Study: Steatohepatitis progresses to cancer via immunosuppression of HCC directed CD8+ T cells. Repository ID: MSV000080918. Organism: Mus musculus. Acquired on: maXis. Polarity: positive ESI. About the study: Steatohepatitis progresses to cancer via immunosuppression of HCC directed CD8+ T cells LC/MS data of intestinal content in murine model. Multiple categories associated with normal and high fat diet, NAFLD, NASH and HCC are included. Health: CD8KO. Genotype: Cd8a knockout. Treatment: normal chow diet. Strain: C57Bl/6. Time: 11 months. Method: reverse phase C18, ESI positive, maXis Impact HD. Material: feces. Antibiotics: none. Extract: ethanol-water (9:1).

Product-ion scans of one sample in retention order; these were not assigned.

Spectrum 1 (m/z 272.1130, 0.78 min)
m/z,I(rel)
272.115,1000
266.027,102
256.085,173
255.138,105
254.050,109
237.090,98
236.099,90
228.103,113
225.099,102
225.063,90
225.047,94
221.057,90
217.828,98
215.178,102
210.061,109
207.091,117
202.043,120
194.080,102
186.031,98
182.059,102
181.050,94
171.068,154
170.135,128
153.068,90
140.074,113
116.990,90
110.071,90
83.060,94

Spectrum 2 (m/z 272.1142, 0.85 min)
m/z,I(rel)
272.114,1000
262.078,125
255.018,108
246.990,73
243.127,80
241.153,101
240.123,105
237.033,87
231.025,84
226.115,129
217.037,77
185.131,73
182.049,87
179.093,91
178.097,122
170.042,94
168.071,105
165.065,115
151.091,112
147.046,91
137.057,80
129.065,87
128.069,70
127.088,101
120.081,115
114.068,146
112.993,125
98.976,118

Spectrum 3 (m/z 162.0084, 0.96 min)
m/z,I(rel)
158.020,622
148.026,622
146.091,1000
144.072,555
143.993,622
132.049,666
129.059,755
127.035,800
120.082,422
115.020,267
101.082,800
98.973,444
75.043,555

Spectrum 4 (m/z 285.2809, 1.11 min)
m/z,I(rel)
285.277,502
283.266,44
276.263,48
275.261,183
269.214,56
258.249,47
257.249,508
245.229,60
241.067,55
237.227,69
225.892,42
224.891,42
224.140,38
222.080,61
220.216,81
219.210,70
218.133,52
215.207,55
213.134,48
185.154,39
153.042,71
152.058,1000
150.045,48
122.091,42
114.067,88
112.087,41
105.070,46
89.058,63

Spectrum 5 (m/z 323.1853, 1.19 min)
m/z,I(rel)
323.183,1000
309.276,330
307.280,165
298.091,174
285.283,239
271.104,165
265.136,206
264.137,537
263.239,615
263.081,174
247.248,216
245.225,321
238.155,174
238.096,147
223.141,151
219.079,202
218.105,165
213.176,151
199.171,165
185.079,142
176.073,234
172.090,151
171.137,216
134.060,188
127.088,973
111.118,142
109.101,349
101.101,229

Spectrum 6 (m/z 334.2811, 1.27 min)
m/z,I(rel)
332.671,517
332.203,793
331.127,500
330.084,500
321.692,569
316.931,603
313.205,517
292.138,466
288.146,431
288.101,466
287.240,1000
277.127,448
226.073,466
221.110,638
215.141,603
214.060,431
201.127,586
199.070,621
184.077,586
181.023,431
177.028,621
170.120,448
153.165,466
147.021,448
130.083,673
127.959,466
109.102,431
102.056,483

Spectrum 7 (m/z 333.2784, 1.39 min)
m/z,I(rel)
333.276,686
331.263,1000
331.204,170
331.178,94
331.148,100
318.089,53
315.109,58
314.313,66
299.195,66
289.200,54
267.114,49
263.242,49
261.136,53
254.095,56
245.161,56
245.036,68
225.031,63
223.171,49
216.077,49
212.132,53
201.128,48
189.085,48
182.118,48
180.127,48
178.059,49
171.094,49
149.067,54
111.117,51

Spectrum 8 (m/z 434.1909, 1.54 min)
m/z,I(rel)
434.190,1000
432.253,26
432.199,54
431.223,26
419.150,26
417.172,39
392.187,60
374.173,28
347.168,40
346.089,29
330.840,25
323.159,28
306.136,48
295.150,26
272.109,92
266.097,25
257.197,44
240.174,63
227.182,30
221.117,25
201.070,39
173.074,34
169.102,136
161.029,24
146.026,28
141.068,31
136.062,28
87.901,26

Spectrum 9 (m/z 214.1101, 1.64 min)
m/z,I(rel)
214.108,813
209.076,157
202.141,224
197.092,153
196.096,1000
196.039,194
195.079,146
192.128,149
192.093,153
190.127,138
183.124,123
180.072,119
178.093,410
168.102,280
167.131,134
167.089,138
156.078,127
152.073,187
149.064,116
144.004,224
139.044,123
138.113,123
123.045,119
116.107,164
114.054,153
97.030,123
86.093,123
84.080,198

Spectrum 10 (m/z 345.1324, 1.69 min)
m/z,I(rel)
345.133,1000
343.215,178
343.167,270
327.126,203
325.151,93
285.144,99
277.133,97
259.127,117
242.091,113
230.115,93
225.131,110
225.072,152
213.155,136
197.098,102
183.114,99
183.064,151
182.081,97
181.101,93
171.055,100
151.057,100
144.107,119
132.046,106
129.108,136
126.057,147
116.071,270
110.071,162
86.090,134
84.081,121

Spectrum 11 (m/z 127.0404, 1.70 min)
m/z,I(rel)
127.040,1000
121.105,44
102.971,123
97.995,79
84.961,96

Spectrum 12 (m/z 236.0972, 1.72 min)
m/z,I(rel)
236.094,974
220.133,270
218.110,137
218.067,148
205.159,182
205.115,237
194.142,148
193.137,270
192.102,478
192.043,141
191.096,263
191.031,152
190.089,755
184.128,178
184.101,159
183.097,163
176.081,215
175.121,141
167.042,163
164.074,163
151.128,152
146.096,182
142.088,1000
135.058,185
133.088,156
133.033,185
120.078,244
114.058,144

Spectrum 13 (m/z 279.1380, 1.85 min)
m/z,I(rel)
279.140,1000
277.122,419
274.806,197
262.073,364
260.151,258
259.162,323
255.137,268
226.124,217
225.121,207
215.080,202
207.114,237
189.138,303
183.114,217
181.120,232
180.093,197
176.133,212
166.094,197
152.080,237
146.061,222
132.070,258
130.086,318
122.059,333
120.081,935
116.075,232
114.068,439
102.063,202
97.063,222
86.093,217

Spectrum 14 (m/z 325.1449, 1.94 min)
m/z,I(rel)
325.144,1000
323.174,225
317.185,89
309.166,122
308.127,86
307.121,178
306.150,120
292.154,92
273.110,117
261.118,85
258.068,85
225.112,81
215.140,95
213.127,133
211.108,97
206.082,102
205.097,125
167.073,83
166.062,196
154.053,166
140.037,169
136.075,83
134.059,85
130.087,241
126.092,111
116.072,164
110.072,141
96.086,85

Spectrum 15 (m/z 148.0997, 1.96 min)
m/z,I(rel)
148.099,1000
141.074,27
140.084,182
139.072,33
135.100,15
134.074,37
126.098,80
126.070,27
125.105,29
124.094,38
121.090,33
114.959,40
113.058,403
95.049,37

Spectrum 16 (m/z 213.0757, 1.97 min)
m/z,I(rel)
213.077,1000
211.164,44
197.146,32
196.100,64
192.130,31
192.105,62
192.084,35
189.106,45
184.104,30
183.102,34
168.103,33
166.085,45
166.060,76
153.043,33
152.140,35
149.063,37
144.002,31
131.040,43
130.063,31
120.081,60
120.038,45
114.088,39
111.093,50
104.108,49
97.038,35
84.079,60
84.042,32
83.085,33

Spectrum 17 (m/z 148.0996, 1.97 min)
m/z,I(rel)
148.099,1000
140.084,285
138.051,21
127.073,30
126.066,73
124.111,9
123.048,18
114.975,21
114.073,41
113.059,245
98.095,15
84.079,16

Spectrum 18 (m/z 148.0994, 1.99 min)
m/z,I(rel)
148.100,1000
145.028,24
141.087,18
140.083,210
139.970,9
130.990,21
130.086,16
130.012,13
127.066,14
126.098,25
126.064,51
125.112,29
125.094,19
113.061,158
107.050,16
98.033,41
97.994,20

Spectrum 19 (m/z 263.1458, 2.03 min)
m/z,I(rel)
247.149,301
245.094,353
244.073,353
221.147,265
219.123,471
214.115,294
203.081,367
202.088,698
199.105,301
198.137,353
191.124,360
189.077,346
176.130,279
172.112,316
171.068,448
165.099,287
162.107,279
158.097,338
153.010,301
147.057,397
140.085,265
136.081,301
130.069,309
127.083,287
124.073,265
123.087,316
120.083,588
86.096,1000

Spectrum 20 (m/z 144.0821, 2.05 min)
m/z,I(rel)
144.082,1000
142.041,181
142.021,63
141.013,81
126.107,66
123.988,60
122.024,120
121.970,75
121.014,66
117.072,135
115.055,87
102.003,84
86.098,51

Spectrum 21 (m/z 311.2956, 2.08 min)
m/z,I(rel)
311.297,1000
309.287,156
309.204,267
285.151,200
267.148,225
266.118,208
265.253,419
263.239,217
247.244,472
245.227,172
231.146,153
215.137,158
213.190,214
197.131,286
166.091,189
156.076,164
149.132,283
139.113,222
138.094,164
135.117,250
134.104,181
127.039,161
121.102,194
111.082,147
97.064,161
95.086,225
84.079,239
83.084,214

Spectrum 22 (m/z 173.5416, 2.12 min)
m/z,I(rel)
171.093,96
170.020,173
164.039,100
162.033,418
161.049,233
161.014,1000
156.104,84
155.112,80
153.067,92
152.101,133
148.107,133
148.040,723
116.056,165
114.972,104
114.948,100
113.966,173
108.959,56
87.043,120
84.081,96

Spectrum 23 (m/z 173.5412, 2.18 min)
m/z,I(rel)
172.039,68
171.040,107
170.021,369
169.976,87
165.064,81
164.029,104
162.055,87
162.031,676
161.050,285
161.015,1000
156.106,136
153.029,301
151.023,81
150.109,110
150.100,78
149.042,78
148.040,291
141.071,61
139.075,178
137.023,68
136.103,65
132.105,172
131.978,139
129.100,133
122.021,52
116.970,94
115.075,107
109.966,58

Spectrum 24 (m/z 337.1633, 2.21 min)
m/z,I(rel)
335.201,69
335.163,140
335.126,81
318.150,54
300.041,48
292.174,51
289.112,47
282.026,50
276.138,60
274.173,48
273.172,44
262.085,49
260.107,41
259.057,45
252.134,138
235.129,219
234.126,1000
206.124,65
205.075,44
187.111,48
162.055,53
143.097,48
136.076,57
135.090,54
130.065,67
120.082,48
86.094,65
84.080,42

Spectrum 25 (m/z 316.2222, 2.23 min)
m/z,I(rel)
314.665,225
314.182,223
314.156,207
308.180,250
307.685,1000
301.121,141
299.173,441
299.127,167
298.679,524
297.177,162
290.171,214
284.118,239
277.128,336
275.167,304
239.154,165
217.160,188
216.131,139
201.122,211
199.180,155
199.148,211
175.120,190
173.130,227
159.117,202
150.093,248
140.087,144
120.086,179
116.069,281
86.094,362

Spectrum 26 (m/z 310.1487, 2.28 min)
m/z,I(rel)
310.149,1000
308.171,183
308.101,47
293.162,48
291.144,59
271.175,70
265.253,113
247.244,87
245.225,81
241.157,44
237.151,42
232.119,46
227.122,56
210.080,58
189.080,48
179.179,41
178.096,42
173.133,47
167.099,62
160.076,48
146.028,175
135.121,44
132.100,57
129.106,71
120.080,54
113.094,46
100.022,42
95.085,113

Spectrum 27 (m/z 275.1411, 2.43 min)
m/z,I(rel)
275.144,1000
273.186,268
266.173,116
263.784,145
261.135,100
256.172,161
256.120,97
252.120,97
240.173,103
234.144,140
229.101,153
222.102,97
200.067,134
188.075,134
186.112,155
184.036,118
182.141,92
182.085,140
177.065,129
159.093,95
155.125,203
147.113,140
146.093,134
136.083,92
134.024,97
129.116,134
128.069,92
81.072,105

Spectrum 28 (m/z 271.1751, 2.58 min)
m/z,I(rel)
271.174,334
250.173,76
242.161,23
230.201,35
229.204,182
206.119,76
192.076,111
191.072,1000
191.041,44
189.133,184
166.096,27
165.092,226
163.078,37
156.119,23
155.121,126
151.075,37
150.069,155
149.064,48
147.047,33
141.069,26
133.065,27
129.140,48
121.068,34
114.066,23
113.070,24
112.112,132
107.049,228
84.081,25

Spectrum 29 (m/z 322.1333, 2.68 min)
m/z,I(rel)
322.136,1000
320.205,162
320.176,127
320.151,174
311.102,130
305.169,130
300.181,354
298.107,118
287.163,136
276.123,218
259.108,150
258.114,313
232.123,118
227.071,118
212.107,162
207.062,133
199.085,142
196.106,153
192.104,201
192.068,289
188.075,156
149.066,245
144.082,136
134.060,124
130.070,115
124.080,115
120.081,201
86.096,136

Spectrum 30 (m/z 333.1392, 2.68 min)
m/z,I(rel)
331.267,197
331.205,370
331.175,187
331.142,218
322.178,163
314.204,221
297.115,1000
292.121,152
290.113,159
282.065,142
267.143,145
258.126,214
247.078,197
230.065,204
209.136,149
201.125,879
174.096,225
173.127,263
161.107,166
158.104,187
149.060,228
137.058,149
130.065,201
128.070,145
123.046,197
108.040,190
107.051,211
95.048,142
